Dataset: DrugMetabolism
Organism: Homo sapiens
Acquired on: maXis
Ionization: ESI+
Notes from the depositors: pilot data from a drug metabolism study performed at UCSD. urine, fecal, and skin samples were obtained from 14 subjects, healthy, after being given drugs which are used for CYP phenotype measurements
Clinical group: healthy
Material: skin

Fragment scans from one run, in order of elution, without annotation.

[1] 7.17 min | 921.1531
{"mz_values": [117.088, 175.131, 186.122, 215.144, 233.174, 244.166, 273.186, 302.208, 331.228, 679.460],
 "intensity_values": [64, 65, 58, 67, 57, 87, 100, 81, 53, 52]}

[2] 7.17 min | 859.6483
{"mz_values": [117.087, 175.134, 228.201, 281.265, 855.623, 856.551, 856.669, 856.711, 857.641, 859.646],
 "intensity_values": [8, 5, 3, 3, 6, 4, 5, 3, 6, 100]}

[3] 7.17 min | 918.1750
{"mz_values": [117.087, 175.132, 186.123, 215.145, 233.174, 244.165, 273.188, 302.208, 505.341, 621.419],
 "intensity_values": [100, 87, 86, 67, 78, 78, 78, 74, 67, 63]}

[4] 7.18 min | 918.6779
{"mz_values": [117.087, 175.131, 186.123, 215.145, 244.165, 273.187, 302.208, 679.461, 737.503, 795.540],
 "intensity_values": [78, 85, 71, 92, 100, 91, 78, 62, 74, 76]}

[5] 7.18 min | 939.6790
{"mz_values": [117.088, 157.118, 166.124, 175.130, 204.153, 233.181, 262.195, 291.218, 349.256, 938.113],
 "intensity_values": [78, 42, 41, 100, 33, 93, 51, 59, 33, 64]}

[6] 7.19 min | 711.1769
{"mz_values": [117.088, 157.120, 166.129, 175.132, 233.175, 707.481, 707.578, 708.583, 709.463, 709.585],
 "intensity_values": [60, 31, 31, 32, 31, 30, 35, 39, 100, 37]}

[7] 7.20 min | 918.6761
{"mz_values": [117.087, 175.131, 186.121, 215.144, 244.165, 273.187, 302.208, 447.300, 505.335, 737.504],
 "intensity_values": [91, 76, 86, 87, 100, 79, 76, 67, 68, 82]}

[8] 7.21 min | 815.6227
{"mz_values": [255.228, 256.238, 654.602, 811.562, 811.670, 812.636, 812.673, 813.589, 813.641, 815.623],
 "intensity_values": [4, 3, 4, 4, 6, 3, 3, 3, 4, 100]}

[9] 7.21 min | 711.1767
{"mz_values": [108.083, 115.070, 117.089, 137.101, 166.125, 215.147, 365.138, 708.583, 709.459, 709.554],
 "intensity_values": [21, 33, 27, 27, 24, 25, 27, 22, 100, 26]}

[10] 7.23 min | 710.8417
{"mz_values": [99.077, 117.088, 157.121, 175.129, 195.147, 233.175, 365.139, 505.338, 707.488, 707.573],
 "intensity_values": [42, 100, 54, 48, 54, 58, 68, 42, 61, 43]}

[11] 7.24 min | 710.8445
{"mz_values": [108.081, 117.086, 137.102, 166.126, 175.130, 195.152, 215.144, 233.175, 365.137, 707.575],
 "intensity_values": [43, 86, 58, 63, 59, 48, 43, 48, 100, 56]}

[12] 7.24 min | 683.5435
{"mz_values": [215.180, 337.112, 338.106, 365.135, 366.141, 680.481, 680.537, 681.494, 681.557, 683.542],
 "intensity_values": [6, 17, 13, 19, 31, 7, 7, 6, 31, 100]}

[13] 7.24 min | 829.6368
{"mz_values": [117.090, 157.121, 177.111, 255.231, 273.184, 827.508, 827.549, 827.607, 827.650, 829.640],
 "intensity_values": [6, 7, 6, 9, 7, 5, 6, 9, 6, 100]}

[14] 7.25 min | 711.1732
{"mz_values": [108.082, 117.088, 137.104, 166.125, 175.131, 215.151, 233.178, 365.137, 709.464, 709.547],
 "intensity_values": [22, 21, 22, 26, 51, 18, 16, 23, 100, 17]}

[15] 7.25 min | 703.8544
{"mz_values": [87.040, 99.074, 108.083, 117.085, 118.093, 137.102, 175.132, 204.151, 233.172, 365.135],
 "intensity_values": [18, 18, 31, 61, 18, 41, 100, 21, 58, 77]}

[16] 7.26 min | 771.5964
{"mz_values": [108.083, 137.103, 175.133, 233.171, 273.193, 487.315, 563.372, 769.593, 769.675, 771.594],
 "intensity_values": [6, 4, 5, 5, 4, 4, 3, 11, 10, 100]}

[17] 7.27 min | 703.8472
{"mz_values": [87.040, 108.083, 115.069, 117.085, 137.103, 157.119, 175.132, 195.147, 233.174, 365.135],
 "intensity_values": [29, 47, 29, 66, 24, 30, 100, 24, 61, 57]}

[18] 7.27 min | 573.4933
{"mz_values": [117.087, 159.114, 227.201, 320.980, 337.100, 338.114, 382.220, 395.367, 413.381, 414.389],
 "intensity_values": [22, 17, 100, 12, 16, 16, 14, 58, 81, 23]}

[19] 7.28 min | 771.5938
{"mz_values": [99.077, 117.088, 137.105, 175.134, 767.641, 768.509, 768.612, 769.617, 769.680, 771.595],
 "intensity_values": [3, 3, 3, 4, 3, 3, 3, 7, 6, 100]}

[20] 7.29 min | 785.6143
{"mz_values": [117.095, 233.176, 255.233, 445.242, 679.448, 782.637, 783.539, 783.594, 783.873, 785.613],
 "intensity_values": [5, 6, 5, 5, 4, 7, 15, 13, 14, 100]}

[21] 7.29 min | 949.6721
{"mz_values": [115.074, 117.089, 233.180, 273.183, 445.280, 621.419, 795.542, 945.641, 946.146, 946.654],
 "intensity_values": [35, 49, 39, 32, 34, 36, 41, 100, 90, 81]}

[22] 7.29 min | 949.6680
{"mz_values": [175.132, 215.141, 233.173, 244.168, 273.191, 302.211, 737.512, 945.641, 946.146, 946.643],
 "intensity_values": [36, 50, 32, 45, 29, 29, 36, 100, 93, 69]}

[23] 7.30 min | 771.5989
{"mz_values": [87.040, 117.085, 166.126, 175.131, 186.119, 255.233, 259.849, 769.622, 769.678, 771.594],
 "intensity_values": [6, 8, 4, 7, 5, 8, 5, 20, 13, 100]}

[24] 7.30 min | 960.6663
{"mz_values": [99.077, 186.122, 563.376, 795.539, 853.571, 957.177, 957.704, 958.186, 958.686, 960.661],
 "intensity_values": [3, 3, 3, 3, 4, 8, 4, 6, 15, 100]}

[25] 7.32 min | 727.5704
{"mz_values": [117.087, 279.197, 723.622, 724.186, 724.518, 724.625, 725.493, 725.588, 725.834, 727.570],
 "intensity_values": [8, 3, 3, 4, 3, 3, 35, 6, 49, 100]}

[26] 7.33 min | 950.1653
{"mz_values": [117.087, 215.142, 244.165, 273.186, 302.205, 331.232, 563.378, 621.416, 679.461, 946.141],
 "intensity_values": [60, 59, 62, 71, 69, 59, 66, 67, 83, 100]}

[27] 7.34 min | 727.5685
{"mz_values": [117.086, 166.125, 233.174, 723.488, 723.577, 725.496, 725.559, 725.596, 725.832, 727.568],
 "intensity_values": [4, 3, 3, 3, 2, 15, 2, 3, 27, 100]}

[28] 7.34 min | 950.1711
{"mz_values": [117.087, 244.166, 273.187, 302.206, 505.340, 621.419, 679.466, 795.544, 853.587, 946.140],
 "intensity_values": [100, 82, 100, 89, 70, 70, 71, 83, 85, 86]}

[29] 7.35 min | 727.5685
{"mz_values": [117.085, 175.136, 233.172, 633.432, 724.475, 724.509, 725.499, 725.582, 725.828, 727.570],
 "intensity_values": [2, 2, 2, 2, 2, 2, 32, 5, 32, 100]}

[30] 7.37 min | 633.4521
{"mz_values": [99.075, 108.082, 117.087, 137.105, 166.127, 175.130, 195.147, 215.148, 233.174, 505.334],
 "intensity_values": [46, 80, 100, 56, 61, 61, 39, 54, 58, 38]}

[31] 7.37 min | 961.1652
{"mz_values": [563.376, 679.461, 737.496, 795.546, 950.667, 958.190, 958.681, 959.194, 959.652, 961.167],
 "intensity_values": [2, 3, 1, 1, 1, 5, 5, 4, 5, 100]}

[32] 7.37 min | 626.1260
{"mz_values": [108.081, 117.088, 175.130, 233.174, 243.939, 247.927, 541.006, 622.029, 623.032, 624.033],
 "intensity_values": [11, 20, 12, 10, 5, 5, 4, 12, 100, 15]}

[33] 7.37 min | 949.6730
{"mz_values": [117.086, 175.132, 233.175, 244.166, 273.186, 302.207, 447.294, 621.421, 679.462, 737.499],
 "intensity_values": [100, 65, 66, 93, 71, 63, 81, 61, 78, 88]}

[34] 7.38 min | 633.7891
{"mz_values": [99.076, 108.082, 117.087, 137.104, 166.128, 175.130, 195.146, 215.148, 233.177, 389.256],
 "intensity_values": [60, 79, 100, 67, 63, 90, 45, 43, 69, 39]}

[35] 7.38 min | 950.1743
{"mz_values": [117.087, 175.132, 273.186, 302.208, 331.229, 447.292, 621.416, 679.458, 737.504, 795.545],
 "intensity_values": [90, 64, 100, 71, 63, 73, 88, 65, 79, 80]}

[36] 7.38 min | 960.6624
{"mz_values": [371.244, 389.236, 505.335, 563.379, 621.430, 738.512, 795.537, 958.193, 958.686, 960.662],
 "intensity_values": [1, 1, 2, 2, 2, 1, 1, 5, 6, 100]}

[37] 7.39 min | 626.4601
{"mz_values": [99.075, 108.081, 115.071, 117.087, 137.103, 175.131, 233.174, 541.004, 623.032, 624.035],
 "intensity_values": [7, 17, 10, 34, 8, 25, 11, 8, 100, 23]}

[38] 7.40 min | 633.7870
{"mz_values": [108.083, 117.087, 137.103, 166.125, 175.131, 195.149, 195.803, 215.149, 233.174, 505.328],
 "intensity_values": [94, 100, 86, 49, 85, 42, 36, 72, 44, 39]}

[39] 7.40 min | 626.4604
{"mz_values": [87.040, 99.076, 108.081, 117.087, 137.104, 166.127, 175.130, 233.175, 623.031, 624.033],
 "intensity_values": [10, 11, 30, 40, 13, 10, 34, 18, 100, 27]}

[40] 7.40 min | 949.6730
{"mz_values": [117.087, 175.132, 215.145, 244.164, 302.208, 621.414, 679.461, 737.503, 795.546, 853.582],
 "intensity_values": [71, 65, 63, 68, 82, 100, 92, 71, 70, 68]}

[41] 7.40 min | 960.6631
{"mz_values": [175.133, 389.251, 563.370, 737.524, 795.540, 911.630, 949.675, 958.176, 958.678, 960.664],
 "intensity_values": [1, 2, 1, 1, 1, 1, 1, 3, 4, 100]}

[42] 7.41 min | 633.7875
{"mz_values": [108.083, 115.070, 117.088, 137.104, 166.124, 175.130, 186.124, 195.803, 215.142, 233.175],
 "intensity_values": [100, 35, 74, 61, 43, 57, 40, 41, 31, 37]}

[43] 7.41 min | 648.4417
{"mz_values": [87.041, 157.124, 166.129, 175.132, 204.153, 273.190, 337.104, 338.105, 563.376, 648.441],
 "intensity_values": [4, 4, 4, 5, 4, 4, 70, 9, 4, 100]}

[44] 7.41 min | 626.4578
{"mz_values": [99.076, 108.082, 115.070, 117.087, 137.105, 157.119, 175.129, 233.174, 623.031, 624.032],
 "intensity_values": [8, 19, 8, 37, 8, 9, 23, 15, 100, 28]}

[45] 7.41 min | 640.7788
{"mz_values": [99.078, 117.089, 186.120, 247.831, 351.225, 389.252, 409.269, 409.767, 447.295, 467.305],
 "intensity_values": [43, 85, 47, 100, 55, 43, 59, 52, 49, 59]}

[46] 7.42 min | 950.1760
{"mz_values": [117.087, 273.186, 302.209, 331.228, 505.334, 621.416, 679.456, 737.499, 795.548, 853.582],
 "intensity_values": [79, 77, 87, 75, 86, 96, 100, 85, 76, 90]}

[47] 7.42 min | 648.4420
{"mz_values": [101.092, 117.089, 166.125, 175.131, 233.181, 267.175, 337.104, 338.109, 389.246, 648.441],
 "intensity_values": [3, 4, 3, 5, 5, 3, 64, 11, 3, 100]}

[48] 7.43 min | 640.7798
{"mz_values": [99.077, 175.131, 215.148, 247.827, 267.176, 273.187, 325.201, 409.269, 438.291, 467.311],
 "intensity_values": [71, 51, 56, 100, 95, 62, 50, 72, 52, 67]}

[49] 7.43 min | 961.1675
{"mz_values": [505.332, 621.422, 737.486, 795.542, 796.550, 958.183, 958.684, 959.176, 959.665, 961.165],
 "intensity_values": [1, 2, 1, 1, 1, 3, 4, 2, 3, 100]}

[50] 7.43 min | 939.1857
{"mz_values": [108.082, 115.071, 117.087, 157.120, 175.132, 204.151, 233.175, 262.195, 291.720, 349.260],
 "intensity_values": [29, 29, 80, 45, 87, 36, 100, 38, 25, 45]}

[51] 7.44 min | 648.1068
{"mz_values": [99.077, 108.083, 115.071, 117.088, 175.131, 186.122, 233.175, 337.104, 338.109, 648.107],
 "intensity_values": [2, 3, 2, 2, 3, 3, 3, 43, 7, 100]}

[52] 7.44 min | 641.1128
{"mz_values": [186.122, 247.829, 248.162, 302.210, 409.271, 409.769, 438.291, 467.311, 563.375, 639.518],
 "intensity_values": [50, 57, 74, 50, 99, 51, 54, 72, 55, 100]}

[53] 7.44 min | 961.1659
{"mz_values": [244.164, 447.290, 505.335, 853.577, 958.185, 958.691, 959.190, 959.596, 959.651, 961.166],
 "intensity_values": [1, 1, 1, 1, 2, 4, 2, 1, 1, 100]}

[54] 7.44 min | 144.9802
{"mz_values": [103.952, 121.935, 121.963, 123.963, 131.958, 133.945, 144.978],
 "intensity_values": [2, 2, 100, 4, 15, 1, 26]}

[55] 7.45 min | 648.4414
{"mz_values": [87.038, 117.085, 175.131, 204.153, 233.175, 267.179, 325.219, 337.105, 338.108, 648.441],
 "intensity_values": [2, 2, 3, 2, 2, 2, 2, 65, 9, 100]}

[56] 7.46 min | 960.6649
{"mz_values": [447.299, 563.365, 679.463, 737.502, 795.525, 796.575, 911.617, 958.187, 958.688, 960.665],
 "intensity_values": [1, 1, 1, 1, 1, 1, 1, 3, 4, 100]}

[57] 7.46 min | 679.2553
{"mz_values": [121.099, 132.081, 187.977, 255.227, 337.106, 338.110, 365.136, 366.139, 367.148, 634.395],
 "intensity_values": [3, 3, 3, 6, 57, 9, 100, 22, 4, 4]}

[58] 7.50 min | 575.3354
{"mz_values": [158.964, 224.122, 226.951, 261.099, 306.894, 337.103, 442.855, 444.864, 508.125, 575.330],
 "intensity_values": [31, 10, 49, 14, 17, 21, 10, 13, 10, 100]}

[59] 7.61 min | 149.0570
{"mz_values": [105.025, 105.065, 113.962, 116.969, 128.946, 130.006, 132.003, 141.005, 149.057],
 "intensity_values": [12, 2, 3, 4, 3, 2, 3, 3, 100]}

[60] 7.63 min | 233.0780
{"mz_values": [102.047, 105.031, 118.940, 147.002, 149.936, 167.938, 209.066, 209.942, 210.940, 233.077],
 "intensity_values": [6, 21, 11, 8, 9, 6, 13, 7, 7, 100]}
